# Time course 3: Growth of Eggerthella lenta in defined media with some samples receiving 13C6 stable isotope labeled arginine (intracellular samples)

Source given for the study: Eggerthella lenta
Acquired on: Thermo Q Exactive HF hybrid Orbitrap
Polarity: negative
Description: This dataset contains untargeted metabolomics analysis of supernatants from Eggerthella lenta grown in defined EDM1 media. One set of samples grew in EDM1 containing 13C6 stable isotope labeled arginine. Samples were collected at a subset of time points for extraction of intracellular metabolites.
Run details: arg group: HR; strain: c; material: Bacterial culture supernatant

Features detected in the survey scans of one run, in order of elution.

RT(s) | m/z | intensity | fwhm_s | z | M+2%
598 | 336.869 | 2.9e4 | 4 | - | -
598 | 215.869 | 2.9e4 | 9 | - | -
598 | 155.866 | 2.7e4 | 17 | - | -
598 | 276.852 | 2.5e4 | 4 | - | -
598 | 238.889 | 1.6e4 | 4 | - | -
598 | 346.824 | 1.5e4 | 4 | - | -
599 | 111.020 | 1.4e5 | 7 | - | -
599 | 134.895 | 1.3e5 | 24 | - | -
599 | 216.919 | 9.6e4 | 10 | - | -
599 | 217.854 | 2.8e4 | 11 | - | -
599 | 316.844 | 2.6e4 | 9 | - | -
599 | 161.914 | 1.3e5 | 17 | - | -
599 | 314.896 | 6.9e4 | 11 | - | -
599 | 142.929 | 4.0e4 | 43 | - | -
600 | 117.929 | 1.1e5 | 6 | - | -
600 | 259.849 | 4.3e4 | 7 | - | -
600 | 296.820 | 3.7e4 | 7 | 1 | -
600 | 412.871 | 1.8e4 | 5 | - | -
600 | 162.914 | 1.7e4 | 16 | - | -
601 | 135.895 | 1.6e4 | 25 | - | -
602 | 145.924 | 9.4e4 | 52 | 1 | -
602 | 248.922 | 7.6e4 | 16 | - | -
602 | 181.938 | 5.6e4 | 14 | - | -
602 | 213.880 | 5.0e4 | 26 | - | -
602 | 189.932 | 2.4e4 | 25 | - | -
602 | 177.903 | 1.9e4 | 53 | - | -
602 | 145.942 | 1.7e4 | 23 | - | -
602 | 100.926 | 1.4e4 | 65 | - | -
602 | 130.051 | 1.5e5 | 16 | - | -
602 | 118.051 | 1.5e5 | 15 | - | -
602 | 176.936 | 7.8e4 | 22 | - | -
602 | 336.878 | 2.2e4 | 8 | - | -
602 | 215.877 | 1.9e4 | 26 | - | -
602 | 346.843 | 1.5e4 | 22 | - | -
603 | 102.020 | 1.2e5 | 39 | - | -
603 | 160.976 | 2.6e4 | 30 | - | -
604 | 78.959 | 1.9e5 | 8 | - | -
604 | 116.921 | 1.6e5 | 31 | 1 | -
604 | 113.926 | 7.3e4 | 52 | - | -
604 | 314.906 | 7.1e4 | 23 | - | -
605 | 194.906 | 9.1e4 | 26 | - | -
605 | 124.984 | 1.3e4 | 25 | - | -
605 | 311.002 | 1.0e5 | 9 | 1 | 11
605 | 91.020 | 4.6e4 | 6 | - | -
605 | 61.997 | 2.6e4 | 17 | - | -
605 | 116.952 | 1.7e4 | 23 | - | -
605 | 212.132 | 1.5e4 | 44 | - | -
605 | 117.043 | 1.4e4 | 22 | - | -
606 | 159.979 | 1.9e4 | 37 | - | -
607 | 412.884 | 3.3e4 | 20 | - | -
608 | 336.888 | 3.6e4 | 22 | - | -
608 | 210.950 | 2.1e4 | 27 | - | -
608 | 414.831 | 1.4e4 | 19 | - | -
608 | 216.929 | 1.2e5 | 27 | - | -
609 | 158.979 | 1.6e5 | 36 | - | -
609 | 117.919 | 3.9e4 | 53 | - | -
609 | 195.906 | 2.0e4 | 21 | - | -
610 | 181.947 | 5.4e4 | 26 | - | -
610 | 316.854 | 3.9e4 | 27 | - | -
610 | 201.906 | 2.3e4 | 25 | - | -
610 | 296.872 | 1.3e4 | 21 | - | -
611 | 154.928 | 1.6e4 | 26 | - | -
612 | 78.959 | 1.5e5 | 5 | - | -
612 | 434.866 | 1.5e4 | 20 | - | -
615 | 284.916 | 3.1e4 | 24 | - | -
615 | 115.898 | 2.2e4 | 20 | - | -
615 | 115.945 | 1.9e4 | 7 | - | -
615 | 116.931 | 1.5e4 | 13 | - | -
616 | 118.924 | 1.6e4 | 44 | - | -
617 | 78.959 | 1.5e5 | 30 | - | -
618 | 118.051 | 1.5e5 | 12 | - | -
618 | 130.051 | 1.5e5 | 10 | - | -
619 | 91.019 | 4.3e4 | 9 | - | -
619 | 112.999 | 2.2e4 | 53 | - | -
619 | 61.997 | 2.2e4 | 14 | - | -
619 | 61.979 | 2.0e4 | 10 | - | -
621 | 243.899 | 1.7e4 | 18 | - | -
621 | 117.023 | 1.4e4 | 2 | - | -
623 | 117.929 | 9.0e4 | 9 | - | -
624 | 111.020 | 1.4e5 | 6 | - | -
624 | 90.988 | 4.6e4 | 18 | - | -
628 | 91.020 | 4.2e4 | 6 | - | -
628 | 174.998 | 1.8e4 | 3 | - | -
628 | 116.952 | 1.6e4 | 30 | - | -
628 | 248.910 | 3.7e4 | 38 | - | -
631 | 112.999 | 2.1e4 | 63 | - | -
632 | 100.934 | 2.1e5 | 10 | - | -
632 | 111.020 | 1.3e5 | 10 | - | -
632 | 117.929 | 8.8e4 | 7 | - | -
632 | 226.928 | 8.4e4 | 33 | - | -
632 | 242.944 | 6.0e4 | 46 | - | -
632 | 278.899 | 2.9e4 | 34 | - | -
632 | 174.926 | 2.8e4 | 47 | - | -
632 | 208.917 | 2.7e4 | 30 | - | -
632 | 310.880 | 2.3e4 | 24 | - | -
632 | 129.936 | 2.2e4 | 47 | - | -
632 | 294.915 | 2.0e4 | 34 | - | -
632 | 378.868 | 1.7e4 | 21 | - | -
632 | 394.840 | 1.6e4 | 48 | - | -
632 | 346.887 | 1.4e4 | 31 | - | -
